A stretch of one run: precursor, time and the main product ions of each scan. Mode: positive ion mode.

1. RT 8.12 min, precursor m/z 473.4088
(175.1320,100);
(173.1534,61);
(233.1748,59);
(117.0906,54);
(291.2191,43);
(349.2534,39);
(115.1107,36);
(231.1955,28);
(367.2756,23);
(234.1828,18);
(426.3126,18);
(350.2614,18);
(465.3449,13);
(115.0761,12)

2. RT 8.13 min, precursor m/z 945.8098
(173.1530,100);
(231.1949,40);
(289.2349,31);
(115.1102,16);
(290.2402,12);
(347.2797,12);
(175.1308,10);
(233.1740,7);
(176.1358,7);
(117.0913,7);
(232.1969,7);
(249.2083,7);
(174.1554,6);
(191.1668,5)

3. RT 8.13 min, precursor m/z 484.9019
(173.1534,100);
(214.1538,58);
(243.1750,55);
(174.1554,44);
(482.3698,44);
(115.1106,41);
(231.1946,38);
(272.1950,38);
(117.0905,37);
(175.1323,35);
(233.1730,33);
(289.2364,28);
(185.1354,27);
(301.2208,26)

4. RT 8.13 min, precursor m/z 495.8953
(493.3642,100);
(492.8621,91);
(484.3471,81);
(484.8499,65);
(493.8645,58);
(173.1527,46);
(115.1118,44);
(485.3524,39);
(214.1532,28);
(301.2162,23);
(243.1730,20);
(494.3597,19);
(272.1958,18);
(485.8539,15)

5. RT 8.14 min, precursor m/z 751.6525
(173.1540,100);
(748.5262,82);
(747.5219,60);
(743.0582,52);
(117.0888,51);
(115.1107,47);
(743.5577,42);
(365.1337,40);
(231.1985,37);
(744.5676,37);
(387.2737,36);
(97.0632,33);
(680.2599,33);
(665.5005,30)

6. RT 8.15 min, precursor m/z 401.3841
(399.3086,100);
(291.2668,66);
(91.0543,52);
(105.0727,43);
(316.9716,32);
(160.0963,30);
(109.0678,27);
(95.0833,26);
(384.3287,26);
(131.0836,25);
(141.0686,25);
(292.2660,25);
(149.0950,24);
(199.1301,24)

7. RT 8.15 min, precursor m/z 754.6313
(752.0754,100);
(751.5718,85);
(752.5772,63);
(753.0764,19);
(173.1550,18);
(298.7407,14);
(115.1140,11);
(175.1317,11);
(233.1776,10);
(117.0933,8);
(347.2764,8);
(751.4982,8);
(561.3955,7);
(743.0591,7)

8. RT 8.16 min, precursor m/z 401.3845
(399.3084,100);
(291.2711,69);
(292.2722,66);
(383.3333,66);
(135.0765,62);
(384.3307,52);
(365.3056,49);
(188.1476,42);
(184.1223,40);
(177.0981,38);
(355.3310,38);
(384.3710,38);
(129.0699,37);
(144.0932,37)

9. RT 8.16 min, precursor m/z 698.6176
(311.2941,100);
(312.2971,22);
(681.5148,20);
(244.1669,11);
(682.5143,11);
(462.4048,7);
(137.1059,6);
(311.2386,6);
(282.2854,5);
(627.4984,5);
(302.6975,5);
(401.2351,5);
(314.2729,5);
(683.5104,5)

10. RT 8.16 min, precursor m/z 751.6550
(115.1103,100);
(173.1524,99);
(117.0901,87);
(743.5599,54);
(743.0543,51);
(174.1579,37);
(233.1779,34);
(327.7642,34);
(744.0598,30);
(159.1342,28);
(116.1173,27);
(737.6494,27);
(748.6125,26);
(311.1965,25)

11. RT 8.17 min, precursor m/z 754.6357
(752.0749,100);
(751.5728,82);
(752.5781,54);
(753.0768,22);
(117.0912,13);
(115.1109,12);
(173.1553,11);
(233.1759,7);
(174.1580,5);
(743.5580,5);
(751.4647,5);
(175.1339,5);
(743.0633,5);
(722.5449,5)

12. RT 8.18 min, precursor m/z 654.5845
(311.2936,100);
(337.1062,65);
(312.2972,29);
(338.1066,26);
(637.4927,25);
(638.4892,23);
(177.1118,13);
(133.0837,12);
(639.5051,7);
(651.4474,7);
(593.4490,7);
(309.1921,6);
(443.3867,6);
(241.2058,5)

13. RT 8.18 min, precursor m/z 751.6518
(173.1544,100);
(115.1103,89);
(231.1953,49);
(749.4841,33);
(175.1369,28);
(233.1712,27);
(174.1568,24);
(412.9804,22);
(159.1391,21);
(743.0576,21);
(337.1010,21);
(369.2570,21);
(744.0529,21);
(221.1385,18)

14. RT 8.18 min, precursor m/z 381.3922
(157.1026,100);
(145.1008,98);
(159.1162,91);
(227.1798,68);
(119.0853,66);
(275.2817,63);
(131.0834,57);
(105.0671,52);
(148.1181,40);
(184.0710,40);
(129.0714,38);
(299.2722,38);
(96.0921,37);
(161.1329,37)

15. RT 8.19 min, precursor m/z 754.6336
(752.0720,100);
(751.5695,73);
(752.5754,34);
(753.0726,19);
(231.1932,8);
(173.1563,8);
(115.1122,7);
(751.9896,6);
(750.9585,6);
(743.0496,5);
(118.0945,5);
(365.1220,5);
(743.5523,5);
(143.1065,4)

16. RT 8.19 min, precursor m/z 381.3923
(145.1006,100);
(105.0693,63);
(133.1009,58);
(137.1324,57);
(159.1166,55);
(255.2085,49);
(273.2574,41);
(131.0841,40);
(201.1597,38);
(256.2157,37);
(297.2430,36);
(129.0659,35);
(227.1781,35);
(147.1152,34)

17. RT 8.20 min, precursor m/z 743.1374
(173.1528,100);
(117.0906,37);
(233.1765,30);
(115.1101,30);
(231.1971,28);
(328.2647,25);
(356.7754,17);
(101.0962,17);
(709.4806,17);
(301.1704,16);
(174.1524,15);
(308.2373,15);
(338.1119,15);
(365.1285,15)

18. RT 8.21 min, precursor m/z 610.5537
(311.2935,100);
(593.4591,37);
(594.4635,23);
(312.2980,12);
(177.1092,7);
(133.0851,5);
(221.1403,5);
(313.2982,4);
(354.0932,4);
(425.3398,4);
(199.1328,3);
(607.7496,3);
(135.1204,3);
(271.2484,3)

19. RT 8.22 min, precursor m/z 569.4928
(311.2924,100);
(566.4611,73);
(312.2952,45);
(567.4664,24);
(313.3008,23);
(560.9134,20);
(215.1687,18);
(549.4317,15);
(561.9198,15);
(219.9663,12);
(561.4094,12);
(115.0763,11);
(134.0916,10);
(175.1189,10)

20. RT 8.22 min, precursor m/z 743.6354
(173.1523,100);
(231.1956,42);
(289.2371,37);
(233.1738,37);
(298.7334,32);
(115.1108,29);
(117.0915,25);
(243.1785,24);
(291.2096,23);
(327.7602,23);
(365.1355,22);
(301.2178,20);
(484.3739,19);
(174.1585,18)

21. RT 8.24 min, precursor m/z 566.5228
(311.2933,100);
(312.2973,36);
(549.4363,35);
(551.4352,10);
(221.1384,8);
(121.0708,7);
(177.1138,7);
(107.9658,6);
(155.1143,6);
(301.2152,6);
(430.1860,6);
(240.1570,6);
(283.2147,6);
(550.4410,6)

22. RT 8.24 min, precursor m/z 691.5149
(415.2333,100);
(397.2196,85);
(227.1286,68);
(653.4643,55);
(398.2242,42);
(654.4663,42);
(416.2330,39);
(483.3659,38);
(228.1291,35);
(484.3725,33);
(125.0962,21);
(689.5378,19);
(97.1023,17);
(229.1343,16)

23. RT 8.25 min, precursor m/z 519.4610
(510.8904,100);
(511.3934,63);
(173.1547,42);
(513.3712,38);
(513.8721,24);
(511.8939,24);
(311.2948,19);
(115.1102,16);
(243.1736,15);
(231.1933,14);
(269.7157,13);
(272.1986,12);
(298.7416,12);
(117.0914,9)

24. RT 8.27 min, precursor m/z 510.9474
(173.1526,100);
(269.7194,59);
(115.1118,55);
(117.0904,41);
(243.1769,35);
(231.1956,35);
(289.2354,32);
(233.1738,32);
(272.1996,26);
(175.1316,24);
(301.2186,21);
(214.1520,19);
(405.3217,18);
(174.1559,18)

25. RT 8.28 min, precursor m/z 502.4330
(173.1525,100);
(233.1734,51);
(117.0912,48);
(175.1340,47);
(115.1114,41);
(291.2172,36);
(174.1580,28);
(234.1799,23);
(231.1939,20);
(349.2577,20);
(499.3863,19);
(203.1640,16);
(313.2729,16);
(407.2959,16)

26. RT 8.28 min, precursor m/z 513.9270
(173.1530,100);
(511.3917,77);
(510.8898,69);
(115.1103,66);
(231.1960,61);
(214.1536,58);
(243.1754,50);
(117.0907,43);
(233.1757,42);
(289.2396,41);
(269.7183,29);
(234.1779,24);
(174.1537,22);
(185.1342,21)

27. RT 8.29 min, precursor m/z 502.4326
(173.1530,100);
(233.1756,93);
(175.1318,85);
(117.0910,66);
(115.1113,53);
(291.2154,39);
(231.1967,36);
(349.2587,34);
(407.2990,29);
(115.0746,25);
(174.1556,25);
(232.1903,20);
(292.2194,20);
(499.3896,19)

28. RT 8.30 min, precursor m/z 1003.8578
(173.1529,100);
(231.1951,92);
(289.2347,50);
(115.1117,37);
(174.1579,26);
(175.1322,25);
(291.2146,23);
(233.1729,19);
(232.1974,18);
(347.2793,16);
(117.0912,12);
(101.0970,11);
(405.3156,10);
(349.2574,10)

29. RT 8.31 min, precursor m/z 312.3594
(149.0585,100);
(207.1347,14);
(149.1023,13);
(99.0418,13);
(281.7046,12);
(282.1786,12);
(310.1313,12);
(181.1185,11);
(268.2607,11);
(211.1650,11);
(267.1580,11);
(93.0682,10);
(217.1653,10);
(159.1167,10)

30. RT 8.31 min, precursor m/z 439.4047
(149.0945,100);
(163.1107,96);
(143.0863,86);
(105.0697,73);
(187.1454,73);
(239.1513,73);
(215.1804,65);
(119.0850,61);
(145.1060,61);
(121.1025,59);
(122.1129,59);
(121.0672,53);
(123.1188,53);
(203.1736,53)

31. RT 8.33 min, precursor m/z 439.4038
(133.1012,100);
(423.3618,98);
(187.1453,93);
(229.1592,91);
(239.1497,74);
(145.1030,67);
(155.0896,67);
(203.1197,67);
(422.3502,67);
(109.1041,62);
(149.1702,62);
(315.7056,62);
(338.2984,62);
(131.0875,60)

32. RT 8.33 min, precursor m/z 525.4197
(522.3843,100);
(522.8839,70);
(513.8723,32);
(521.8839,31);
(523.3877,23);
(514.3725,21);
(173.1534,19);
(214.1559,15);
(513.3724,14);
(272.1956,10);
(523.8925,10);
(272.6976,9);
(301.7185,8);
(243.1752,8)

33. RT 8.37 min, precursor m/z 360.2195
(163.0751,100);
(105.0327,28);
(164.0795,18);
(106.0345,4);
(209.1625,3);
(324.2369,3);
(209.0417,3);
(163.1418,2);
(312.2739,2);
(102.0620,2);
(331.1000,2);
(272.0741,2);
(176.9686,2)

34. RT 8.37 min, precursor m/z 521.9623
(510.8911,100);
(513.3709,76);
(519.4034,74);
(511.3927,63);
(513.8722,52);
(173.1526,38);
(519.9052,29);
(231.1944,28);
(511.8898,25);
(514.3696,25);
(243.1721,25);
(115.1125,21);
(269.7179,20);
(520.4127,19)

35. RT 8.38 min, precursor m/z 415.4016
(121.0665,100);
(162.1378,100);
(171.1389,84);
(363.2579,81);
(413.3887,81);
(103.0526,78);
(161.1343,78);
(399.3575,78);
(177.1589,75);
(395.3625,75);
(201.1100,72);
(267.0181,72);
(387.2882,72);
(398.4203,72)

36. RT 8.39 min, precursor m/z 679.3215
(365.1353,100);
(337.1039,62);
(366.1405,30);
(338.1053,14);
(677.4779,9);
(367.1399,7);
(283.2642,5);
(189.1716,4);
(228.0690,4);
(551.3453,4);
(662.9937,4);
(244.1202,4);
(297.7849,4);
(173.1568,4)

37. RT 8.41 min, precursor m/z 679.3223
(365.1356,100);
(337.1035,59);
(366.1390,33);
(338.1071,15);
(367.1430,8);
(676.6080,6);
(677.4466,5);
(261.1093,5);
(335.2229,4);
(163.0709,4);
(251.1364,4);
(319.7386,4);
(233.1747,4);
(677.4057,4)

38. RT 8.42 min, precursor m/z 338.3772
(321.3139,100);
(322.3177,100);
(303.3047,87);
(254.2446,67);
(123.1163,62);
(149.1320,51);
(163.1509,41);
(205.1954,40);
(170.1498,39);
(125.0954,36);
(282.2833,33);
(241.2370,32);
(139.1472,28);
(198.1859,28)

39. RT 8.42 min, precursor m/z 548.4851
(539.9091,100);
(540.4172,47);
(337.1056,32);
(542.3878,25);
(173.1489,23);
(115.1100,23);
(269.7141,22);
(295.2270,15);
(233.1684,15);
(540.9083,15);
(542.8895,14);
(298.7477,13);
(541.4148,12);
(545.3785,11)

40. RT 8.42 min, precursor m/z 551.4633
(548.9284,100);
(548.4232,78);
(173.1536,66);
(540.4124,59);
(539.9131,51);
(549.4272,48);
(115.1115,45);
(270.2170,32);
(243.1761,32);
(549.4938,32);
(540.9158,31);
(277.2139,30);
(542.3892,29);
(269.7235,27)

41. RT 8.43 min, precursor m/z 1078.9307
(173.1622,100);
(231.1935,93);
(370.2145,86);
(553.3693,86);
(338.1379,82);
(465.3342,82);
(255.0600,79);
(996.9525,79);
(159.1344,75);
(289.2258,75);
(347.2729,71);
(216.9282,68);
(403.2692,68);
(476.2916,68)

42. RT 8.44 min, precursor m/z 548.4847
(540.4139,100);
(539.9133,98);
(542.3897,36);
(540.9175,30);
(173.1527,28);
(542.8955,23);
(231.1942,18);
(269.7176,17);
(117.0906,16);
(214.1519,14);
(289.2360,14);
(270.2201,12);
(298.7406,12);
(299.2404,12)

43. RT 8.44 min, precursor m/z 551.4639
(548.9277,100);
(548.4260,92);
(539.9140,75);
(540.4122,74);
(542.3920,52);
(540.9164,37);
(549.4305,31);
(272.1997,26);
(542.8916,26);
(173.1543,25);
(214.1537,19);
(115.1114,17);
(327.7601,14);
(231.1937,13)

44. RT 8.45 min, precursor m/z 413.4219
(395.3690,100);
(411.3619,53);
(159.1154,38);
(199.1472,38);
(255.2139,26);
(173.1314,21);
(396.3709,20);
(105.0691,16);
(233.2173,16);
(160.1180,15);
(187.1473,15);
(131.0870,14);
(177.1263,14);
(123.1172,13)

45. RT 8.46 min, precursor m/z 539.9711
(173.1525,100);
(269.7181,44);
(115.1111,38);
(243.1744,36);
(231.1955,34);
(175.1344,26);
(298.7363,26);
(214.1562,21);
(301.2195,21);
(327.7608,20);
(117.0897,20);
(301.7182,20);
(241.1987,19);
(270.2223,18)

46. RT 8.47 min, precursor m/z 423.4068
(327.2654,100);
(339.2650,96);
(245.2266,75);
(340.2728,65);
(133.1012,57);
(205.1599,54);
(328.2682,54);
(337.1055,53);
(121.1009,51);
(257.1869,48);
(105.0686,46);
(107.0847,46);
(95.0814,42);
(219.1717,42)

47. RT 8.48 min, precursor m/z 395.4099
(159.1152,100);
(145.1005,87);
(133.1003,62);
(275.2697,55);
(241.1945,51);
(255.2106,45);
(289.2878,41);
(131.0840,41);
(105.0695,39);
(147.1174,32);
(117.0689,32);
(119.0861,28);
(161.1316,28);
(137.1320,26)

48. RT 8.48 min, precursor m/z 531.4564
(173.1523,100);
(233.1746,74);
(175.1313,63);
(115.1122,50);
(349.2548,47);
(231.1953,44);
(291.2143,42);
(407.3018,25);
(117.0896,25);
(465.3395,24);
(141.1126,21);
(292.2126,19);
(529.3877,16);
(234.1762,15)

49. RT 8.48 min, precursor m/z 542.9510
(173.1528,100);
(539.9120,57);
(540.4142,57);
(243.1761,48);
(115.1114,47);
(214.1542,37);
(231.1941,37);
(117.0910,33);
(298.7383,28);
(272.1969,27);
(269.7189,26);
(233.1745,25);
(289.2373,22);
(540.9167,20)

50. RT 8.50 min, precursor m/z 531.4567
(173.1534,100);
(175.1322,85);
(233.1729,69);
(117.0907,54);
(115.1110,48);
(231.1970,36);
(291.2153,32);
(349.2581,31);
(174.1548,20);
(292.2195,19);
(407.2980,15);
(350.2604,15);
(289.2357,14);
(203.1634,13)

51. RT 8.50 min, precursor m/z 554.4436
(551.4068,100);
(551.9080,61);
(550.9036,49);
(542.8920,23);
(552.4092,18);
(173.1535,16);
(543.3919,16);
(214.1541,14);
(542.3862,13);
(243.1774,12);
(272.1960,9);
(115.1112,9);
(231.1947,7);
(272.6980,6)

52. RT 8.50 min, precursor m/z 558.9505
(550.3741,100);
(550.8773,65);
(551.3831,60);
(557.4404,59);
(280.1831,41);
(173.1529,39);
(117.0913,36);
(521.4232,30);
(554.3937,30);
(439.3065,27);
(556.4766,27);
(115.1083,26);
(252.1605,26);
(251.1567,25)

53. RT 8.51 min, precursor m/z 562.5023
(558.8933,100);
(560.3626,57);
(559.8788,52);
(338.7376,48);
(559.3950,48);
(554.4276,42);
(553.9268,37);
(554.9344,35);
(233.1739,34);
(307.1815,33);
(117.0912,28);
(310.7409,28);
(542.3739,26);
(542.8959,26)

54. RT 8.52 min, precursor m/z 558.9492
(550.3721,100);
(550.8718,98);
(551.3746,88);
(280.1901,83);
(557.4471,74);
(173.1523,72);
(553.9236,72);
(117.0935,69);
(174.1577,68);
(365.1400,54);
(310.1838,43);
(109.1010,40);
(234.1776,40);
(556.4272,40)

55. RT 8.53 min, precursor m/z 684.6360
(667.5337,100);
(133.0851,38);
(101.0602,36);
(177.1116,27);
(337.0965,27);
(365.1362,26);
(203.1651,23);
(443.8435,22);
(669.5549,22);
(373.0927,21);
(117.0954,20);
(666.6313,20);
(668.5391,19);
(123.1228,18)

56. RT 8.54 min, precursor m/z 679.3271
(365.1351,100);
(337.1043,42);
(366.1383,31);
(338.1093,16);
(283.2590,11);
(367.1409,8);
(233.1758,8);
(243.1750,7);
(272.1924,6);
(214.1550,6);
(677.4330,5);
(339.1071,5);
(243.1304,5);
(368.0827,4)

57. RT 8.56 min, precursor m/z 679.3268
(365.1355,100);
(337.1029,52);
(366.1375,21);
(338.1053,10);
(233.1722,5);
(283.2599,4);
(677.6025,4);
(676.4919,3);
(377.7965,3);
(195.0717,3);
(315.1548,3);
(396.2646,3);
(532.4264,3);
(202.1632,2)

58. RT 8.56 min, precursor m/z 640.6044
(623.5076,100);
(624.5095,66);
(185.1312,35);
(371.2241,34);
(341.3409,32);
(133.0854,29);
(233.1734,28);
(356.7901,26);
(597.4666,25);
(327.2047,24);
(331.2306,24);
(214.1592,23);
(221.1180,23);
(298.7362,22)

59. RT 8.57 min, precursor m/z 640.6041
(623.5078,100);
(624.5132,49);
(133.0846,29);
(221.1399,18);
(177.1104,18);
(115.1114,14);
(625.5269,14);
(325.2010,14);
(337.1057,14);
(295.2618,13);
(347.2874,13);
(153.1620,13);
(301.2154,12);
(231.1890,12)

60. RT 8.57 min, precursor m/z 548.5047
(539.9123,100);
(540.4135,78);
(173.1531,45);
(542.3906,40);
(540.9138,30);
(115.1115,21);
(542.8901,18);
(117.0909,16);
(175.1352,16);
(233.1733,12);
(269.7192,12);
(298.7420,11);
(270.2225,9);
(330.2341,9)

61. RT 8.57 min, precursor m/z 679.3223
(365.1356,100);
(337.1026,33);
(366.1384,26);
(338.1071,13);
(367.1366,5);
(283.2582,3);
(676.6095,3);
(677.4544,3);
(339.1052,3);
(185.1362,3);
(101.0593,2);
(301.2258,2);
(368.1490,2);
(111.0764,2)

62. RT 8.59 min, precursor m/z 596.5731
(579.4823,100);
(580.4840,43);
(327.2003,28);
(133.0867,17);
(221.1398,14);
(385.3666,10);
(581.4946,9);
(177.1115,7);
(239.1525,7);
(141.1145,6);
(594.4744,6);
(386.3669,5);
(593.5270,5);
(124.0821,4)

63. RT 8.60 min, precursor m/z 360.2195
(163.0751,100);
(105.0332,31);
(164.0764,13);
(343.1649,3);
(106.0389,2);
(299.1315,2);
(297.2055,2);
(165.0853,2);
(107.0383,2)

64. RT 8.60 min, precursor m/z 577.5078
(569.4313,100);
(337.1043,82);
(568.9304,78);
(261.1075,74);
(575.4013,57);
(173.1533,55);
(115.1120,50);
(231.1920,50);
(272.1957,46);
(574.4146,43);
(295.2277,41);
(366.1299,41);
(569.9420,39);
(227.2032,38)

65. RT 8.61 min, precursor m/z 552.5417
(535.4561,100);
(536.4620,29);
(173.1519,16);
(283.1753,13);
(177.1105,12);
(214.1563,11);
(341.3387,11);
(243.1755,10);
(133.0866,9);
(537.4631,8);
(289.2303,7);
(231.1954,7);
(253.2868,7);
(115.1110,6)

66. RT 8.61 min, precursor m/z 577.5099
(568.9347,100);
(337.1032,50);
(569.4346,48);
(571.9165,46);
(262.1179,32);
(173.1525,28);
(261.1046,24);
(575.4125,23);
(569.9380,19);
(269.7201,19);
(298.7382,17);
(327.7565,17);
(542.4373,14);
(572.4151,13)

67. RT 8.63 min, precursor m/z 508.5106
(491.4276,100);
(492.4314,40);
(239.1497,37);
(133.0851,15);
(221.1385,11);
(342.3394,8);
(493.4357,7);
(385.3635,6);
(447.3998,5);
(177.1143,5);
(253.2878,5);
(499.3609,5);
(313.2480,5);
(492.2071,5)

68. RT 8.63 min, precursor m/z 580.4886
(577.9460,100);
(577.4478,71);
(569.4338,51);
(578.4487,48);
(568.9330,40);
(571.9125,33);
(571.4075,28);
(173.1535,19);
(115.1097,17);
(578.9516,13);
(569.9331,12);
(117.0900,12);
(231.1949,10);
(298.7396,9)

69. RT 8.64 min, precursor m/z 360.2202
(163.0747,100);
(105.0329,32);
(164.0787,20);
(106.0327,4);
(221.1178,2);
(333.1292,2);
(198.9953,2);
(209.1179,2);
(162.0112,2);
(279.2006,2);
(162.8246,2);
(305.1791,2);
(165.0760,2);
(227.9819,2)

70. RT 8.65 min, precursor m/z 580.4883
(577.9486,100);
(577.4453,65);
(569.4332,43);
(578.4493,36);
(568.9320,35);
(173.1535,25);
(571.4124,22);
(231.1938,14);
(115.1108,13);
(571.9124,12);
(298.7396,11);
(569.9354,10);
(269.7180,10);
(233.1747,10)

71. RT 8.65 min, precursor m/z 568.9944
(173.1519,100);
(233.1745,63);
(269.7200,58);
(115.1111,51);
(231.1957,43);
(117.0911,43);
(243.1747,42);
(327.7610,38);
(289.2346,36);
(298.7375,34);
(272.1961,32);
(241.1965,29);
(385.8028,25);
(234.1790,23)

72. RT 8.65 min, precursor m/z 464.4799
(447.4039,100);
(448.4058,40);
(195.1224,26);
(133.0870,16);
(341.3358,8);
(449.4074,7);
(177.1125,7);
(151.0955,5);
(421.3512,5);
(255.2725,4);
(403.3845,4);
(170.2001,3);
(141.1629,3);
(196.1257,3)

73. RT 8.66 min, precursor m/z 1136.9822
(115.1114,100);
(173.1530,74);
(149.1313,68);
(787.5546,63);
(363.1822,61);
(632.7486,61);
(811.6670,61);
(1039.4354,55);
(117.0885,53);
(231.1860,53);
(289.2390,53);
(647.9727,53);
(727.4347,53);
(573.7241,50)

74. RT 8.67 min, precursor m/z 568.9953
(173.1530,100);
(231.1950,54);
(115.1120,39);
(269.7202,38);
(243.1752,37);
(117.0891,31);
(298.7413,31);
(233.1727,28);
(327.7574,22);
(175.1331,22);
(214.1520,19);
(356.7818,18);
(291.2146,18);
(232.1976,17)

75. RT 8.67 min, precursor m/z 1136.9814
(309.2880,100);
(1119.8402,100);
(175.1456,83);
(1120.8407,83);
(174.1629,80);
(289.2298,80);
(115.1087,73);
(173.1522,70);
(405.3156,70);
(533.3856,70);
(790.9789,70);
(231.1980,67);
(281.2643,67);
(697.5005,67)

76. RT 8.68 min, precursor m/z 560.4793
(173.1522,100);
(117.0900,86);
(231.1953,53);
(233.1749,46);
(175.1322,43);
(349.2593,35);
(291.2140,34);
(115.1121,28);
(289.2346,20);
(234.1743,19);
(407.3033,18);
(174.1450,16);
(465.3423,15);
(262.1941,14)

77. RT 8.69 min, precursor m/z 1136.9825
(173.1513,100);
(115.0742,91);
(117.0917,75);
(217.0804,47);
(231.1967,47);
(937.2814,45);
(1111.4004,45);
(1120.8644,44);
(231.0303,42);
(375.0040,42);
(315.2220,40);
(654.9152,40);
(181.0812,38);
(232.2054,38)

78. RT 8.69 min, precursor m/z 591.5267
(588.4069,100);
(588.9092,92);
(587.9117,57);
(582.9533,53);
(589.4045,38);
(579.8983,38);
(583.4489,34);
(589.3922,30);
(580.9064,26);
(309.7079,21);
(289.2419,20);
(569.4418,20);
(337.1018,19);
(365.1376,19)

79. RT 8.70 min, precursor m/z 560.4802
(173.1533,100);
(233.1750,49);
(117.0905,48);
(175.1321,46);
(115.1107,37);
(231.1949,34);
(349.2600,25);
(291.2151,23);
(407.3001,16);
(232.1815,16);
(174.1562,12);
(347.2798,12);
(176.1352,11);
(203.1641,10)

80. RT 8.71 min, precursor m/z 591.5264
(588.4153,100);
(588.9080,89);
(568.9299,64);
(583.4566,61);
(582.9482,52);
(589.4254,48);
(579.9011,47);
(587.9099,41);
(117.0884,40);
(589.9047,40);
(173.1542,34);
(579.3917,27);
(583.9639,27);
(580.3984,25)

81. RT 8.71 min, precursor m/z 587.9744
(579.3982,100);
(582.9417,88);
(579.8961,70);
(586.4333,64);
(585.4503,59);
(584.9074,58);
(584.4031,57);
(115.1104,56);
(298.7433,47);
(337.1053,47);
(117.0928,43);
(231.1894,42);
(580.3915,42);
(583.4568,40)

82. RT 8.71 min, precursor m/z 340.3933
(338.1061,100);
(163.0743,76);
(105.0333,27);
(337.1187,8);
(338.3281,7);
(115.9589,7);
(167.1045,7)

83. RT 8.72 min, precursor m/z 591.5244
(588.4094,100);
(582.9491,73);
(589.4102,62);
(588.9163,55);
(583.4534,41);
(588.4665,36);
(587.9147,35);
(173.1544,34);
(580.4114,34);
(589.8827,32);
(583.9536,29);
(231.1974,25);
(309.2101,25);
(337.1046,22)

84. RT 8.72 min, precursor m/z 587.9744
(579.3965,100);
(579.9005,63);
(582.9415,60);
(584.4064,55);
(231.1999,50);
(173.1159,43);
(584.9129,39);
(175.1328,34);
(583.4504,34);
(580.4037,29);
(173.1548,27);
(277.2140,27);
(233.1732,25);
(586.0891,25)

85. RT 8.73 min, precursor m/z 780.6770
(173.1545,100);
(115.1113,65);
(365.1365,63);
(231.1963,56);
(117.0892,36);
(619.4415,29);
(234.1765,23);
(772.0663,23);
(175.1339,22);
(775.5605,20);
(778.5888,19);
(518.0372,18);
(137.1083,18);
(362.2660,18)

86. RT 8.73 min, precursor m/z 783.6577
(781.0934,100);
(780.5941,78);
(781.5983,45);
(782.0931,19);
(173.1514,18);
(231.1970,11);
(117.0902,9);
(233.1751,7);
(115.1117,6);
(311.2196,6);
(366.1326,5);
(115.0734,5);
(289.2391,5);
(118.0967,4)

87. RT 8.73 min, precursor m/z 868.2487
(283.2627,100);
(231.1956,65);
(173.1532,47);
(864.7042,46);
(865.7136,38);
(117.0889,33);
(337.1021,22);
(284.2663,21);
(866.6546,20);
(617.9925,19);
(123.9404,17);
(465.4196,17);
(278.7292,16);
(523.3953,15)

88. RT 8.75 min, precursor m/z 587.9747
(582.9452,100);
(579.4064,78);
(579.8913,69);
(584.4050,55);
(585.4426,46);
(117.0892,44);
(586.4437,43);
(231.1920,39);
(173.1164,37);
(580.4045,35);
(584.9100,34);
(583.4441,33);
(584.5085,32);
(313.2411,30)

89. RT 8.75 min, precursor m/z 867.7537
(283.2628,100);
(864.7150,43);
(865.7117,36);
(115.1100,35);
(284.2643,35);
(173.1515,28);
(117.0907,27);
(337.0943,22);
(859.1556,21);
(231.1920,20);
(115.0745,18);
(366.2958,15);
(203.1707,14);
(185.1358,13)

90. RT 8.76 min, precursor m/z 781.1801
(173.1524,100);
(115.1088,51);
(365.1327,33);
(117.0906,26);
(175.1314,26);
(174.1583,24);
(115.0759,23);
(233.1710,22);
(772.5788,21);
(231.1938,19);
(255.2374,17);
(291.2151,17);
(327.7589,16);
(772.0835,15)

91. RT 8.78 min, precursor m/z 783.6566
(781.0958,100);
(780.5927,86);
(781.5952,49);
(782.0958,25);
(173.1528,21);
(117.0901,11);
(115.1105,10);
(175.1313,8);
(174.1544,7);
(365.1327,7);
(233.1736,5);
(289.2305,4);
(337.1030,4);
(269.7130,4)

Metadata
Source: Homo sapiens
MS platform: maXis
Study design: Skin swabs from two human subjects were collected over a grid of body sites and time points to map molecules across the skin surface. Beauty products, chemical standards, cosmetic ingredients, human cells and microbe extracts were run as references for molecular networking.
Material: skin swab
Project: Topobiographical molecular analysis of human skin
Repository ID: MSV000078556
